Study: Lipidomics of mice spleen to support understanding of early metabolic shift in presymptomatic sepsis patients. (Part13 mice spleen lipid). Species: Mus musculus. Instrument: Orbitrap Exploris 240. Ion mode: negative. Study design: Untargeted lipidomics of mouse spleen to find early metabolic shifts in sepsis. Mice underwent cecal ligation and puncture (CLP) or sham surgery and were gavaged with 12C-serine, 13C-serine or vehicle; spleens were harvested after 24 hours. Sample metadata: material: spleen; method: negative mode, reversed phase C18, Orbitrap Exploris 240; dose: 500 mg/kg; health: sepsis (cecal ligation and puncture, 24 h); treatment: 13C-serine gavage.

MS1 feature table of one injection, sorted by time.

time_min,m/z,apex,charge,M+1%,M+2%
13.97,1203.176,8.5e5,1,117,110
13.97,913.662,3.6e5,-,-,-
13.97,1156.186,2.5e5,-,-,-
13.97,1386.172,1.9e5,-,-,-
13.97,671.099,1.6e5,-,-,-
13.98,1183.268,8.8e5,1,94,87
13.98,1277.101,5.7e5,1,122,-
13.98,1180.181,3.2e5,-,-,-
13.98,1381.220,1.8e5,-,-,-
14.00,1194.160,9.4e5,1,75,64
14.00,1192.162,5.1e5,1,111,-
14.00,1202.193,3.8e5,-,-,-
14.00,1184.131,3.2e5,1,82,59
14.00,1183.131,1.9e5,-,-,-
14.02,807.610,2.2e5,-,-,-
14.02,210.950,1.5e5,-,-,-
14.03,1303.214,1.7e5,-,-,-
14.04,507.121,7.9e5,1,44,25
14.04,1114.227,3.2e5,-,-,-
14.04,1329.042,2.5e5,1,108,-
14.04,996.077,2.4e5,1,100,57
14.04,995.077,2.3e5,-,-,-
14.04,820.643,1.5e5,-,-,-
14.04,1319.146,1.5e5,1,112,-
14.04,1234.263,1.4e5,1,117,96
14.04,1217.226,1.4e5,-,-,-
14.04,225.897,1.2e5,-,-,-
14.05,1146.134,8.0e5,1,79,54
14.05,1120.241,7.5e5,1,59,39
14.05,1154.163,7.2e5,1,108,101
14.05,1144.133,5.9e5,1,99,-
14.05,1125.208,5.6e5,1,98,88
14.05,1037.234,2.3e5,-,-,-
14.05,1328.040,1.9e5,-,-,-
14.05,805.104,1.3e5,-,-,-
14.05,1233.261,1.1e5,-,-,-
14.06,856.688,2.8e5,-,-,-
14.06,637.589,2.4e5,1,43,-
14.06,219.845,2.1e5,-,-,-
14.06,846.659,1.6e5,1,66,-
14.06,299.002,1.6e5,-,-,-
14.07,789.144,6.6e5,1,69,56
14.07,1205.262,5.0e5,1,108,-
14.07,261.892,1.8e5,-,-,-
14.08,371.901,1.3e5,-,-,-
14.09,720.371,3.8e5,1,30,-
14.09,207.837,1.6e5,-,-,-
14.11,1370.158,2.5e5,-,-,-
14.11,710.631,1.5e5,1,45,-
14.11,493.242,1.5e5,-,-,-
14.11,808.622,1.2e5,-,-,-
14.12,1151.196,5.4e5,1,111,-
14.12,678.604,5.1e5,1,49,-
14.12,1180.204,2.6e5,1,58,36
14.12,1205.101,2.5e5,1,98,84
14.12,1185.177,2.5e5,1,89,75
14.12,668.575,2.3e5,-,-,-
14.12,1270.072,2.2e5,1,82,67
14.12,1204.099,2.0e5,-,-,-
14.12,935.112,1.5e5,-,-,-
14.12,695.594,1.5e5,1,59,-
14.12,936.112,1.5e5,1,80,49
14.12,1268.071,1.4e5,1,104,-
14.12,300.902,1.2e5,-,-,-
14.12,229.921,1.1e5,-,-,-
14.13,1153.190,8.7e5,1,67,56
14.13,1229.204,6.8e5,1,116,110
14.13,692.620,4.6e5,1,54,-
14.13,1098.202,4.4e5,-,-,-
14.13,1149.144,3.5e5,-,-,-
14.13,756.591,2.4e5,1,48,-
14.13,1214.128,2.3e5,1,109,-
14.13,1140.110,2.0e5,1,62,64
14.13,669.579,1.9e5,1,62,-
14.13,682.591,1.8e5,1,62,-
14.13,1347.159,1.2e5,1,61,-
14.14,1150.138,4.5e5,-,-,-
14.14,1139.242,3.5e5,1,100,88
14.14,1148.146,2.5e5,-,-,-
14.14,652.589,2.5e5,1,47,-
14.14,1371.168,2.1e5,-,-,-
14.14,1305.216,1.6e5,-,-,-
14.14,1174.205,1.4e5,-,-,-
14.15,1422.179,2.1e5,-,-,-
14.16,832.646,5.5e5,1,55,47
14.16,910.659,3.8e5,1,57,27
14.16,1319.257,3.4e5,1,115,-
14.16,1242.238,3.2e5,-,-,-
14.16,995.078,1.7e5,1,97,-
14.16,859.661,1.5e5,1,70,-
14.16,205.840,1.5e5,-,-,-
14.16,1421.177,1.4e5,-,-,-
14.16,256.955,1.3e5,-,-,-
14.16,341.049,1.2e5,-,-,-
14.17,1243.238,5.0e5,1,62,55
14.17,1241.237,2.6e5,-,-,-
14.17,1370.168,2.1e5,-,-,-
14.17,1285.195,1.7e5,1,95,-
14.17,221.842,1.5e5,-,-,-
14.17,1259.176,1.3e5,1,70,64
14.17,874.698,1.2e5,-,-,-
14.18,521.082,3.2e5,1,47,30
14.18,888.669,2.7e5,1,53,-
14.18,1425.183,2.5e5,-,-,-
14.18,806.606,2.1e5,-,-,-
14.18,1143.205,2.0e5,1,92,-
14.18,1146.204,1.3e5,-,-,-
14.19,1400.181,7.3e5,1,133,-
14.19,1265.229,4.1e5,-,-,-
14.19,1018.741,3.7e5,1,57,-
14.19,1145.095,2.4e5,1,88,-
14.19,1462.197,2.2e5,1,85,-
14.19,1465.195,1.1e5,-,-,-
14.20,1191.231,5.4e5,1,83,49
14.20,1055.245,3.4e5,-,-,-
14.20,1101.191,3.1e5,1,49,-
14.20,1335.305,3.1e5,1,119,-
14.20,1147.094,2.9e5,1,70,-
14.20,288.936,2.4e5,-,-,-
14.20,1417.219,1.6e5,1,86,78
14.20,1438.163,1.6e5,1,89,72
14.20,1416.147,1.4e5,-,-,-
14.20,671.099,1.2e5,-,-,-
14.20,1475.124,1.2e5,1,101,79
14.21,240.058,8.4e5,-,-,-
14.21,1026.249,7.0e5,1,70,42
14.21,203.087,7.0e5,-,-,-
14.21,241.056,6.7e5,-,-,-
14.21,1347.324,6.5e5,1,107,-
14.21,1355.189,6.2e5,1,83,-
14.21,1025.249,5.2e5,-,-,-
14.21,678.604,4.2e5,1,56,-
14.21,1353.191,4.2e5,-,-,-
14.21,298.047,3.8e5,-,-,-
14.21,1100.272,3.6e5,1,94,57
14.21,789.144,3.1e5,-,-,-
14.21,1099.272,3.1e5,-,-,-
14.21,299.044,3.0e5,-,-,-
14.21,1321.535,2.9e5,1,121,-
14.21,790.144,2.8e5,1,79,-
14.21,203.074,2.8e5,-,-,-
14.21,1057.244,2.7e5,1,77,-
14.21,1131.262,2.5e5,1,86,-
14.21,1426.182,2.5e5,1,54,-
14.21,969.193,2.4e5,-,-,-
14.21,1449.207,2.2e5,1,64,-
14.21,1270.228,2.0e5,-,-,-
14.21,952.235,1.8e5,1,79,-
14.21,1433.321,1.6e5,1,107,-
14.21,1472.226,1.6e5,1,58,-
14.21,803.196,1.5e5,-,-,-
14.21,201.071,1.5e5,-,-,-
14.21,862.654,1.4e5,-,-,-
14.21,581.526,1.3e5,-,-,-
14.21,330.837,1.2e5,-,-,-
14.21,878.142,1.2e5,-,-,-
14.23,1266.230,6.3e5,1,96,59
14.23,1420.246,5.3e5,1,103,-
14.23,995.665,5.1e5,1,45,-
14.23,445.085,3.3e5,-,-,-
14.23,849.662,3.2e5,1,57,-
14.23,1129.264,2.1e5,1,101,-
14.23,1334.305,2.1e5,-,-,-
14.23,989.648,2.1e5,-,-,-
14.23,1408.185,2.0e5,-,-,-
14.23,1063.653,1.9e5,-,-,-
14.23,914.685,1.9e5,-,-,-
14.23,1057.636,1.8e5,-,-,-
14.23,876.681,1.7e5,-,-,-
14.23,951.233,1.6e5,-,-,-
14.23,1435.212,1.6e5,-,-,-
14.23,610.562,1.5e5,-,-,-
14.23,507.121,1.5e5,-,-,-
14.23,232.915,1.3e5,-,-,-
14.23,949.163,1.2e5,-,-,-
14.23,1265.138,1.2e5,-,-,-
14.23,1442.172,1.2e5,-,-,-
14.24,1410.216,8.4e5,1,127,-
14.24,917.649,2.0e5,1,82,-
14.24,985.637,1.6e5,-,-,-
14.26,1461.202,2.6e5,-,-,-
14.26,609.557,1.7e5,-,-,-
14.26,595.100,1.2e5,-,-,-
14.27,685.543,5.5e5,1,46,-
14.27,757.505,3.0e5,-,-,-
14.27,210.950,1.7e5,-,-,-
14.27,1428.116,1.6e5,1,112,-
14.27,753.531,1.5e5,-,-,-
14.27,1326.200,1.5e5,1,90,-
14.27,256.955,1.4e5,-,-,-
14.27,684.547,1.3e5,-,-,-
14.27,1444.253,1.2e5,-,-,-
14.27,239.949,1.2e5,-,-,-
14.27,225.897,1.1e5,-,-,-
14.28,1160.166,8.3e5,1,59,34
14.28,965.195,7.5e5,-,-,-
14.28,1354.192,5.7e5,-,-,-
14.28,893.155,3.8e5,1,78,77
14.28,766.401,3.3e5,1,38,68
14.28,756.372,3.0e5,1,36,99
